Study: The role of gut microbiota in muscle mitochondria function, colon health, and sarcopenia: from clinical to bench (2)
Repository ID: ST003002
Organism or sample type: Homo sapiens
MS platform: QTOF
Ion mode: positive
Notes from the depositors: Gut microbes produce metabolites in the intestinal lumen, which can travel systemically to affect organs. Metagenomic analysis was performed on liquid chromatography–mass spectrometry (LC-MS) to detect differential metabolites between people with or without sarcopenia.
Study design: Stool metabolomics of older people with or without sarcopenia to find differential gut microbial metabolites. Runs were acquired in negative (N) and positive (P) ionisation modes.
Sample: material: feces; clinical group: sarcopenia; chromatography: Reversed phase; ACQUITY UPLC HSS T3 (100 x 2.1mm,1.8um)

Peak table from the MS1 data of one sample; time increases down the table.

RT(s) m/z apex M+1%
98 249.082 4.1e2 -
98 126.055 4.0e2 -
98 241.064 3.6e2 -
98 288.192 3.6e2 -
98 129.055 3.5e2 -
98 301.139 1.6e3 24
98 300.105 7.8e2 -
98 174.964 7.4e2 -
98 211.107 7.2e2 -
98 112.953 6.7e2 -
98 257.058 4.8e2 -
98 69.516 4.0e2 -
98 141.006 3.5e2 -
99 214.118 5.7e2 -
99 150.092 3.0e2 -
99 159.032 2.6e2 -
99 273.180 1.3e3 -
99 175.028 8.3e2 -
99 145.008 7.2e2 -
99 170.081 6.5e2 -
99 256.177 6.3e2 -
99 128.070 5.2e2 -
99 359.218 4.9e2 -
99 221.091 4.3e2 -
99 331.950 4.2e2 -
99 151.087 3.9e2 -
99 190.988 3.7e2 -
99 128.951 3.6e2 -
99 61.527 3.5e2 -
99 70.943 3.0e2 -
99 84.000 2.8e2 -
100 323.121 9.9e2 -
100 102.969 9.0e2 -
100 131.930 7.6e2 -
100 289.939 5.7e2 -
100 200.022 4.3e2 -
100 200.139 3.6e2 -
100 277.075 2.8e2 -
100 133.927 2.5e2 -
100 142.061 8.2e2 -
100 243.132 6.3e2 -
100 242.150 4.4e2 -
100 152.070 3.8e2 -
100 239.140 3.4e2 -
101 246.145 1.4e3 -
101 113.963 7.3e2 -
101 229.154 4.5e2 -
101 169.062 4.4e2 -
101 111.044 3.8e2 -
101 247.115 3.5e2 -
102 337.126 6.6e2 -
102 224.102 4.7e2 -
102 112.075 4.2e2 -
102 87.925 3.3e2 -
102 127.956 2.9e2 -
102 182.081 5.8e2 -
102 157.134 5.1e2 -
102 281.151 5.1e2 -
102 197.092 4.1e2 -
102 226.109 3.1e2 -
102 249.123 2.6e2 -
103 171.982 1.3e3 -
103 293.149 8.2e2 -
103 195.112 8.1e2 -
103 212.023 7.6e2 -
103 119.035 6.4e2 -
103 276.107 5.7e2 -
103 229.038 5.5e2 -
103 285.108 4.3e2 -
103 258.134 3.9e2 -
103 245.187 3.4e2 -
103 130.050 2.7e2 -
103 227.102 1.1e3 -
103 231.017 8.4e2 -
103 177.013 6.7e2 -
103 318.003 6.4e2 -
103 255.134 5.4e2 -
103 132.958 4.9e2 -
103 227.996 4.1e2 -
103 298.091 3.3e2 -
103 215.040 2.8e2 -
104 303.038 1.4e3 -
104 87.044 9.0e2 -
104 249.010 4.2e2 -
104 196.045 4.1e2 -
104 252.999 3.8e2 -
104 215.139 1.5e3 -
104 143.118 1.1e3 -
104 56.966 7.4e2 -
104 289.058 5.9e2 -
104 275.080 4.6e2 -
104 185.129 4.1e2 -
104 303.163 3.4e2 -
104 203.972 3.1e2 -
105 232.003 2.0e3 -
105 203.059 1.6e3 -
105 239.113 8.5e2 -
105 217.038 7.9e2 -
105 265.117 6.0e2 -
105 170.002 5.4e2 -
105 81.034 4.6e2 -
105 241.068 3.7e2 -
105 237.086 3.1e2 -
105 101.060 1.4e3 -
105 187.040 1.3e3 -
105 119.053 1.2e3 -
105 297.154 9.2e2 -
105 212.092 4.9e2 -
105 127.075 4.7e2 -
105 159.113 3.9e2 -
105 277.157 3.3e2 -
106 165.058 1.3e3 -
106 127.039 6.2e2 -
106 155.070 5.2e2 -
106 69.070 4.1e2 -
106 249.126 3.8e2 -
106 231.134 3.4e2 -
106 141.006 2.9e2 -
106 250.094 1.8e3 -
106 209.128 1.3e3 -
106 192.123 5.9e2 -
106 214.107 5.8e2 -
106 88.076 5.7e2 -
106 318.164 4.4e2 -
106 271.081 2.9e2 -
106 298.186 2.9e2 -
106 159.995 2.6e2 -
107 279.170 9.3e2 -
107 485.219 2.0e3 18
107 324.145 6.3e2 -
107 137.064 3.9e2 -
107 247.165 3.8e2 -
107 155.002 2.5e2 -
108 555.224 4.6e2 -
108 157.139 3.3e2 -
108 469.311 3.1e2 -
108 91.055 1.7e3 -
108 483.203 1.2e3 25
108 275.197 1.0e3 -
108 267.028 7.6e2 -
108 105.045 6.9e2 -
108 369.112 6.7e2 -
108 280.026 5.3e2 -
108 251.139 3.8e2 -
109 79.055 2.0e3 -
109 253.154 1.9e3 -
109 204.033 1.3e3 -
109 93.070 1.2e3 -
109 175.008 9.0e2 -
109 210.050 8.1e2 -
109 248.076 5.6e2 -
109 286.036 4.8e2 -
109 188.068 4.7e2 -
109 390.653 3.8e2 -
109 223.144 3.6e2 -
109 254.154 3.5e2 -
109 780.295 3.2e2 -
109 339.039 1.0e3 -
109 237.123 4.6e2 -
109 119.073 4.0e2 -
109 290.170 4.0e2 -
109 295.128 3.7e2 -
110 261.134 6.0e2 -
110 170.129 3.9e2 -
110 97.029 1.2e3 -
110 113.060 9.7e2 -
110 225.122 8.9e2 -
110 280.129 5.7e2 -
110 288.192 3.0e2 -
111 279.143 2.0e3 -
111 185.081 1.4e3 -
111 85.029 1.4e3 -
111 615.281 1.2e3 -
111 328.188 9.2e2 -
111 209.092 3.3e2 -
111 208.134 3.2e2 -
111 168.055 6.4e2 -
111 395.122 4.8e2 -
111 153.979 4.0e2 -
111 161.081 3.9e2 -
111 155.071 3.6e2 -
111 81.033 3.3e2 -
112 213.096 8.5e2 -
112 125.071 7.1e2 -
112 296.151 6.3e2 -
112 316.223 4.9e2 -
112 250.107 4.2e2 -
112 263.099 4.1e2 -
112 167.056 3.6e2 -
112 255.132 3.4e2 -
112 151.087 1.3e3 -
112 179.081 8.5e2 -
112 124.063 5.6e2 -
112 254.102 5.5e2 -
112 165.066 5.4e2 -
112 142.954 4.8e2 -
112 152.070 4.8e2 -
112 185.103 4.2e2 -
112 253.116 3.4e2 -
112 379.160 3.3e2 -
